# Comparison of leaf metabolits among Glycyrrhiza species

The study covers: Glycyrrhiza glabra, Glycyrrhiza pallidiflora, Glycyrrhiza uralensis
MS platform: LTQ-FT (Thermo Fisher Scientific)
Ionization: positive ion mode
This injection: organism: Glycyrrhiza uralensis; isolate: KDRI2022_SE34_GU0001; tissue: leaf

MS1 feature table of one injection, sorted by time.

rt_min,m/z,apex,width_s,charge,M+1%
35.74,533.129,8.9e4,8,1,33
35.74,419.097,8.1e4,7,-,-
35.74,708.206,3.5e4,5,-,-
35.76,478.229,4.4e4,7,-,-
35.76,828.277,3.0e4,5,-,-
35.76,311.995,2.1e4,28,-,-
35.79,725.266,7.9e4,7,-,-
35.81,631.276,8.0e4,7,1,43
35.81,308.001,6.7e4,24,-,-
35.81,815.312,6.4e4,7,1,46
35.81,790.424,5.0e4,12,1,54
35.81,271.188,3.9e4,35,-,-
35.81,1039.409,3.6e4,5,-,-
35.81,269.081,2.9e4,7,-,-
35.83,487.216,7.6e4,8,-,-
35.83,457.208,3.4e4,8,-,-
35.83,474.234,2.9e4,8,-,-
35.85,236.184,4.8e4,34,-,-
35.85,679.188,4.6e4,7,-,-
35.85,603.300,2.2e4,11,-,-
35.88,519.114,1.6e4,7,-,-
35.88,758.427,1.6e4,10,-,-
35.88,779.406,1.6e4,14,-,-
35.90,912.352,3.5e4,16,-,-
35.90,571.107,2.6e4,5,-,-
35.90,877.315,1.7e4,12,-,-
35.90,811.920,1.6e4,9,-,-
35.92,647.217,7.8e4,7,1,55
35.92,1144.413,3.7e4,7,-,-
35.92,1149.368,2.4e4,7,-,-
35.92,497.115,2.4e4,7,-,-
35.92,917.308,2.4e4,12,-,-
35.94,642.261,9.0e4,8,-,-
35.94,609.294,3.6e4,17,-,-
35.94,469.354,3.2e4,59,-,-
35.94,513.101,3.0e4,7,-,-
35.94,311.995,2.4e4,17,-,-
35.97,545.275,5.4e4,5,-,-
35.97,729.311,4.9e4,10,1,38
35.97,757.423,4.5e4,14,-,-
